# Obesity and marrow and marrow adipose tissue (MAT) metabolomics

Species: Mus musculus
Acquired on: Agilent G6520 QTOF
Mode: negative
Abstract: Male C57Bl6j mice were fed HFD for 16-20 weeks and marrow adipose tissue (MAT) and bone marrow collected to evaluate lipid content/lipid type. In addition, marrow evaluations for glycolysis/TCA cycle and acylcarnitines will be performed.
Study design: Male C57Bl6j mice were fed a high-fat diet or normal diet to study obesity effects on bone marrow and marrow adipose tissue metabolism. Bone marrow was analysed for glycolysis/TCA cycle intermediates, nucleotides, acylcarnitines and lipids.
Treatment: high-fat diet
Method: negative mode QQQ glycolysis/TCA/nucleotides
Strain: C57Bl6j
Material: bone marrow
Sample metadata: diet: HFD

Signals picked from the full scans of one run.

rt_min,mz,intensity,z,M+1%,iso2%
12.38,878.909,1.3e3,-,-,-
12.38,922.889,1.2e3,-,-,-
12.38,488.950,1.2e3,-,-,-
12.38,633.960,1.1e3,-,-,-
12.40,506.914,2.9e3,1,17,-
12.40,729.878,1.9e3,-,-,-
12.40,731.876,1.4e3,-,-,-
12.40,415.014,1.4e3,-,-,-
12.40,757.060,1.2e3,-,-,-
12.42,227.984,4.2e3,-,-,-
12.42,92.928,4.0e3,-,-,-
12.42,490.940,3.8e3,-,-,-
12.42,417.006,3.3e3,-,-,-
12.42,228.049,3.0e3,-,-,-
12.42,301.919,2.4e3,-,-,-
12.42,623.996,2.4e3,-,-,-
12.42,94.925,2.3e3,-,-,-
12.42,285.945,2.1e3,-,-,-
12.42,492.933,2.0e3,-,-,-
12.42,550.893,1.9e3,-,-,-
12.42,566.866,1.7e3,-,-,-
12.42,474.957,1.7e3,-,-,-
12.42,359.877,1.7e3,-,-,-
12.42,564.872,1.5e3,-,-,-
12.42,548.897,1.4e3,-,-,-
12.42,699.922,1.4e3,-,-,-
12.42,681.960,1.2e3,-,-,-
12.43,167.022,4.7e3,-,-,-
12.43,116.972,4.4e3,-,-,-
12.43,283.951,3.5e3,-,-,-
12.43,299.921,3.2e3,-,-,-
12.43,208.021,2.5e3,-,-,-
12.43,347.927,1.6e3,-,-,-
12.43,273.994,1.5e3,-,-,-
12.43,135.032,1.5e3,-,-,-
12.43,357.885,1.4e3,-,-,-
12.43,323.960,1.2e3,-,-,-
12.45,243.959,4.8e3,-,-,-
12.45,538.859,1.4e3,-,-,-
12.45,582.845,1.4e3,-,-,-
12.47,257.936,4.5e3,-,-,-
12.47,522.886,2.9e3,-,-,-
12.47,466.926,2.9e3,-,-,-
12.47,259.933,2.5e3,-,-,-
12.47,524.884,2.4e3,-,-,-
12.47,305.942,2.1e3,-,-,-
12.47,430.986,1.7e3,-,-,-
12.47,339.929,1.2e3,-,-,-
12.47,480.903,1.1e3,-,-,-
12.48,281.971,2.8e3,-,-,-
12.48,315.894,2.8e3,-,-,-
12.48,363.905,2.3e3,-,-,-
12.48,373.855,1.5e3,-,-,-
12.50,297.928,1.6e3,-,-,-
12.50,375.852,1.3e3,-,-,-
12.50,239.970,1.2e3,-,-,-
12.50,403.898,1.2e3,-,-,-
12.50,405.892,1.2e3,-,-,-
12.51,317.892,1.8e3,-,-,-
12.51,421.861,1.5e3,-,-,-
12.51,439.836,1.2e3,-,-,-
12.51,355.895,1.1e3,-,-,-
12.56,247.042,1.3e3,-,-,-
12.60,338.804,1.4e3,-,-,-
12.61,412.034,2.8e3,-,-,-
12.61,188.939,1.6e3,-,-,-
12.61,216.864,1.4e3,-,-,-
12.61,350.788,1.2e3,-,-,-
12.63,118.970,1.5e3,-,-,-
12.63,436.082,1.3e3,-,-,-
12.63,507.084,1.3e3,-,-,-
12.65,214.869,2.2e3,-,-,-
12.65,198.896,1.4e3,-,-,-
12.65,412.745,1.1e3,-,-,-
12.66,376.120,1.7e3,-,-,-
12.66,236.917,1.5e3,-,-,-
12.66,244.908,1.1e3,-,-,-
12.68,394.774,1.6e3,-,-,-
12.68,294.875,1.3e3,-,-,-
12.68,346.764,1.1e3,-,-,-
12.70,154.916,1.5e3,-,-,-
12.70,290.799,1.5e3,-,-,-
12.70,154.941,1.1e3,-,-,-
12.71,272.831,1.9e3,-,-,-
12.71,320.837,1.3e3,-,-,-
12.73,336.813,2.4e3,-,-,-
12.73,474.722,1.6e3,-,-,-
12.75,182.044,3.5e3,-,-,-
12.75,198.018,3.1e3,-,-,-
12.75,288.804,2.4e3,-,-,-
12.75,255.977,1.5e3,-,-,-
12.75,623.349,1.3e3,1,42,-
12.76,262.874,2.7e3,-,-,-
12.76,116.072,2.5e3,-,-,-
12.76,416.762,1.7e3,-,-,-
12.76,438.079,1.4e3,-,-,-
12.80,428.719,1.2e3,-,-,-
12.81,270.841,1.6e3,-,-,-
12.81,254.878,1.4e3,-,-,-
12.85,548.661,1.3e3,-,-,-
12.86,456.755,1.4e3,-,-,-
12.86,408.749,1.4e3,-,-,-
12.88,362.106,1.9e3,-,-,-
12.88,400.786,1.7e3,-,-,-
12.88,468.707,1.6e3,-,-,-
12.88,458.750,1.5e3,-,-,-
12.88,392.782,1.5e3,-,-,-
12.88,534.681,1.3e3,-,-,-
12.88,514.721,1.2e3,-,-,-
12.88,320.843,1.1e3,-,-,-
12.90,338.807,1.5e3,-,-,-
12.90,412.742,1.3e3,-,-,-
12.91,230.842,1.9e3,-,-,-
12.91,376.820,1.5e3,-,-,-
12.91,532.685,1.2e3,-,-,-
12.93,410.745,1.9e3,-,-,-
12.93,326.851,1.5e3,-,-,-
12.95,436.080,2.3e3,-,-,-
12.95,438.081,1.6e3,-,-,-
12.96,196.905,1.5e3,-,-,-
12.96,221.064,1.5e3,-,-,-
12.96,548.655,1.2e3,-,-,-
12.98,221.061,1.2e3,-,-,-
13.00,621.336,4.9e3,1,39,16
13.00,334.817,2.1e3,-,-,-
13.00,618.993,1.4e3,-,-,-
13.00,455.087,1.3e3,-,-,-
13.00,620.988,1.3e3,-,-,-
13.00,477.925,1.2e3,-,-,-
13.00,418.765,1.2e3,-,-,-
13.01,585.076,3.9e3,1,19,-
13.01,461.950,1.6e3,-,-,-
13.03,545.062,3.8e3,1,21,47
13.03,509.085,3.4e3,1,23,-
13.03,569.105,2.5e3,1,23,-
13.03,598.992,1.7e3,-,-,-
13.03,468.713,1.2e3,-,-,-
13.05,416.030,1.1e3,-,-,-
13.05,636.959,1.1e3,-,-,-
13.06,583.017,2.2e3,-,-,-
13.08,303.234,1.3e3,-,-,-
13.10,392.787,1.3e3,-,-,-
13.10,540.056,1.2e3,-,-,-
13.10,292.825,1.1e3,-,-,-
13.11,595.321,3.4e3,1,34,-
13.11,291.007,1.6e3,-,-,-
13.11,643.320,1.4e3,1,51,-
13.14,124.008,4.9e3,-,-,-
13.14,238.908,1.2e3,-,-,-
13.16,253.051,3.4e3,-,-,-
13.16,236.915,1.8e3,-,-,-
13.16,432.734,1.8e3,-,-,-
13.16,370.752,1.6e3,-,-,-
13.18,334.820,2.3e3,-,-,-
13.18,302.890,1.7e3,-,-,-
13.18,476.720,1.3e3,-,-,-
13.19,378.136,2.4e3,-,-,-
13.21,428.714,1.4e3,-,-,-
13.23,474.726,1.9e3,-,-,-
13.24,154.920,2.2e3,-,-,-
13.26,288.121,1.3e3,-,-,-
13.26,546.658,1.2e3,-,-,-
13.26,594.670,1.1e3,-,-,-
13.28,260.881,2.2e3,-,-,-
13.28,318.857,2.2e3,-,-,-
13.28,450.754,1.1e3,-,-,-
13.29,358.801,2.2e3,-,-,-
13.29,670.602,1.1e3,-,-,-
13.29,338.806,1.1e3,-,-,-
13.31,280.845,2.0e3,-,-,-
13.31,392.789,1.8e3,-,-,-
13.33,548.662,1.8e3,-,-,-
13.33,522.725,1.4e3,-,-,-
13.33,456.762,1.4e3,-,-,-
13.33,596.664,1.2e3,-,-,-
13.34,138.942,3.4e3,-,-,-
13.34,232.839,1.9e3,-,-,-
13.34,310.850,1.5e3,-,-,-
13.34,484.684,1.2e3,-,-,-
13.36,370.751,2.0e3,-,-,-
13.36,432.733,1.7e3,-,-,-
13.36,550.655,1.3e3,-,-,-
13.38,394.784,1.2e3,-,-,-
13.38,312.838,1.2e3,-,-,-
13.39,400.787,1.6e3,-,-,-
13.39,554.679,1.3e3,-,-,-
13.39,326.850,1.3e3,-,-,-
13.39,514.724,1.2e3,-,-,-
13.39,614.633,1.2e3,-,-,-
13.41,236.915,2.3e3,-,-,-
13.43,342.828,2.5e3,-,-,-
13.44,408.755,1.8e3,-,-,-
13.44,532.692,1.5e3,-,-,-
13.44,442.688,1.3e3,-,-,-
13.44,272.836,1.1e3,-,-,-
13.44,468.720,1.1e3,-,-,-
13.46,196.909,1.2e3,-,-,-
13.48,376.814,1.3e3,-,-,-
13.49,416.765,2.2e3,-,-,-
13.49,546.667,1.5e3,-,-,-
13.49,434.730,1.3e3,-,-,-
13.49,872.487,1.2e3,-,-,-
13.51,410.750,1.9e3,-,-,-
13.51,326.843,1.2e3,-,-,-
13.51,750.555,1.1e3,-,-,-
13.51,562.632,1.1e3,-,-,-
13.53,310.845,1.5e3,-,-,-
13.53,212.875,1.5e3,-,-,-
13.53,514.724,1.3e3,-,-,-
13.53,596.664,1.1e3,-,-,-
13.54,612.636,1.4e3,-,-,-
13.54,792.540,1.1e3,-,-,-
13.56,278.848,4.0e3,-,-,-
13.56,370.754,2.2e3,-,-,-
13.56,418.761,1.7e3,-,-,-
13.56,450.746,1.2e3,-,-,-
13.56,484.683,1.1e3,-,-,-
13.58,630.612,1.4e3,-,-,-
13.58,60.994,1.4e3,-,-,-
13.59,434.742,1.6e3,-,-,-
13.59,458.755,1.2e3,-,-,-
13.61,334.823,2.5e3,-,-,-
13.61,228.849,1.2e3,-,-,-
13.61,610.641,1.2e3,-,-,-
13.61,530.694,1.2e3,-,-,-
13.63,352.784,3.4e3,-,-,-
13.64,318.862,2.3e3,-,-,-
13.64,540.687,1.1e3,-,-,-
13.66,398.793,1.4e3,-,-,-
13.68,368.757,3.3e3,-,-,-
13.68,286.808,1.6e3,-,-,-
13.68,376.818,1.4e3,-,-,-
13.69,490.699,2.4e3,-,-,-
13.69,228.849,1.6e3,-,-,-
13.69,538.703,1.4e3,-,-,-
13.71,386.727,1.2e3,-,-,-
13.71,670.610,1.1e3,-,-,-
13.73,416.762,2.5e3,-,-,-
13.73,444.688,1.9e3,-,-,-
13.73,304.777,1.9e3,-,-,-
13.73,472.731,1.8e3,-,-,-
13.74,276.855,3.3e3,-,-,-
13.74,392.797,1.7e3,-,-,-
13.76,222.887,1.9e3,-,-,-
13.76,310.844,1.4e3,-,-,-
13.77,384.728,1.2e3,-,-,-
13.79,492.697,1.8e3,-,-,-
13.79,488.698,1.6e3,-,-,-
13.79,276.992,1.5e3,-,-,-
13.79,312.845,1.1e3,-,-,-
13.81,370.751,1.9e3,-,-,-
13.81,442.691,1.7e3,-,-,-
13.81,564.633,1.5e3,-,-,-
13.81,420.073,1.5e3,-,-,-
13.81,456.767,1.4e3,-,-,-
13.81,306.771,1.1e3,-,-,-
13.82,239.036,3.0e3,-,-,-
13.82,386.732,1.4e3,-,-,-
13.82,360.799,1.2e3,-,-,-
13.82,326.840,1.2e3,-,-,-
13.84,132.945,3.0e3,-,-,-
13.84,354.780,2.0e3,-,-,-
13.84,480.742,1.3e3,-,-,-
13.84,328.820,1.2e3,-,-,-
13.86,628.615,1.4e3,-,-,-
13.86,550.663,1.4e3,-,-,-
13.86,588.657,1.2e3,-,-,-
13.86,596.667,1.1e3,-,-,-
13.86,394.790,1.1e3,-,-,-
13.87,428.719,1.4e3,-,-,-
13.89,554.680,1.6e3,-,-,-
13.91,432.740,2.6e3,-,-,-
13.91,424.720,1.5e3,-,-,-
13.91,566.639,1.4e3,-,-,-
13.91,156.913,1.3e3,-,-,-
13.92,426.718,2.4e3,-,-,-
13.92,318.865,2.3e3,-,-,-
13.92,428.714,1.7e3,-,-,-
13.92,686.576,1.2e3,-,-,-
13.92,430.733,1.2e3,-,-,-
13.92,196.917,1.1e3,-,-,-
13.92,614.641,1.1e3,-,-,-
13.94,358.803,3.0e3,-,-,-
13.94,374.825,1.2e3,-,-,-
13.97,508.676,1.6e3,-,-,-
13.97,530.706,1.2e3,-,-,-
13.97,484.691,1.2e3,-,-,-
13.97,582.610,1.1e3,-,-,-
13.99,416.762,2.3e3,-,-,-
13.99,72.970,1.3e3,-,-,-
14.01,506.676,1.8e3,-,-,-
14.01,496.721,1.2e3,-,-,-
14.02,612.641,1.4e3,-,-,-
14.02,448.737,1.1e3,-,-,-
14.04,350.788,2.5e3,-,-,-
14.04,414.766,1.5e3,-,-,-
14.06,254.885,1.4e3,-,-,-
14.06,302.781,1.3e3,-,-,-
14.06,550.654,1.1e3,-,-,-
14.07,488.702,1.7e3,-,-,-
14.09,490.701,1.9e3,-,-,-
14.09,408.762,1.7e3,-,-,-
14.09,554.678,1.7e3,-,-,-
14.09,288.804,1.6e3,-,-,-
14.09,386.726,1.3e3,-,-,-
14.09,570.654,1.3e3,-,-,-
14.09,360.801,1.2e3,-,-,-
14.11,334.828,2.5e3,-,-,-
14.11,288.807,1.7e3,-,-,-
14.11,414.770,1.6e3,-,-,-
14.11,496.720,1.1e3,-,-,-
14.12,306.773,1.5e3,-,-,-
14.12,444.691,1.4e3,-,-,-
14.14,416.767,2.4e3,-,-,-
14.14,312.794,2.4e3,-,-,-
14.14,434.741,1.6e3,-,-,-
14.14,376.820,1.4e3,-,-,-
14.16,310.845,1.7e3,-,-,-
14.16,628.620,1.3e3,-,-,-
14.17,384.731,1.6e3,-,-,-
14.17,374.825,1.3e3,-,-,-
14.17,448.728,1.2e3,-,-,-
14.17,466.733,1.1e3,-,-,-
14.19,370.756,2.5e3,-,-,-
14.19,112.897,1.6e3,-,-,-
14.19,328.820,1.2e3,-,-,-
14.21,154.918,3.7e3,-,-,-
14.21,368.758,3.3e3,-,-,-
14.21,296.820,2.8e3,-,-,-
14.21,564.631,1.6e3,-,-,-
14.21,270.849,1.5e3,-,-,-
14.21,548.658,1.5e3,-,-,-
14.21,252.893,1.4e3,-,-,-
14.21,326.843,1.2e3,-,-,-
14.21,566.629,1.2e3,-,-,-
14.22,230.843,2.4e3,-,-,-
14.22,508.668,1.6e3,-,-,-
14.24,292.829,3.0e3,-,-,-
14.24,374.775,2.0e3,-,-,-
14.24,214.872,1.2e3,-,-,-
14.26,238.861,2.7e3,-,-,-
14.26,366.761,2.0e3,-,-,-
14.26,253.219,1.4e3,-,-,-
14.26,374.828,1.2e3,-,-,-
14.27,310.795,3.4e3,-,-,-
14.27,334.832,2.1e3,-,-,-
14.27,562.633,1.1e3,-,-,-
14.29,114.981,1.8e3,-,-,-
14.29,474.730,1.6e3,-,-,-
14.29,258.040,1.5e3,-,-,-
14.29,384.733,1.5e3,-,-,-
14.29,306.776,1.4e3,-,-,-
14.31,232.839,1.4e3,-,-,-
14.32,467.018,2.0e3,-,-,-
14.32,374.773,1.8e3,-,-,-
14.41,392.798,1.5e3,-,-,-
14.42,408.767,1.1e3,-,-,-
14.44,587.126,1.9e3,-,-,-
14.44,260.887,1.1e3,-,-,-
14.45,196.920,2.3e3,-,-,-
14.49,288.808,1.1e3,-,-,-
14.50,96.970,3.4e3,-,-,-
14.50,220.034,2.3e3,-,-,-
14.50,244.063,2.0e3,-,-,-
14.50,134.942,1.5e3,-,-,-
14.50,334.837,1.3e3,-,-,-
14.52,220.962,2.6e3,-,-,-
14.54,503.279,2.5e3,1,42,-
14.54,124.002,1.3e3,-,-,-
14.54,180.950,1.2e3,-,-,-
14.55,78.960,2.7e3,-,-,-
14.55,435.972,1.1e3,-,-,-
14.57,529.294,1.5e3,-,-,-
14.57,134.937,1.2e3,-,-,-
14.57,180.948,1.1e3,-,-,-
14.59,247.042,1.7e3,-,-,-
14.59,585.061,1.6e3,-,-,-
14.59,623.016,1.5e3,-,-,-
14.59,517.281,1.4e3,-,-,-
14.60,565.057,3.3e3,1,26,25
14.60,388.009,1.3e3,-,-,-
14.62,294.826,1.8e3,-,-,-
14.62,660.982,1.4e3,-,-,-
14.62,640.983,1.3e3,-,-,-
14.62,625.009,1.3e3,-,-,-
14.62,678.945,1.1e3,-,-,-
14.64,527.101,3.5e3,1,23,-
14.64,549.084,2.5e3,-,-,-
14.64,587.047,2.4e3,1,22,-
14.64,601.035,2.2e3,1,31,-
14.64,531.851,1.5e3,-,-,-
14.64,676.955,1.4e3,-,-,-
14.64,347.041,1.3e3,-,-,-
14.64,505.279,1.1e3,-,-,-
14.65,527.102,4.0e3,1,20,-
14.65,603.024,2.5e3,-,-,-
14.65,330.059,1.8e3,-,-,-
14.65,695.080,1.5e3,-,-,-
14.67,439.949,3.4e3,-,-,-
14.67,350.043,1.5e3,-,-,-
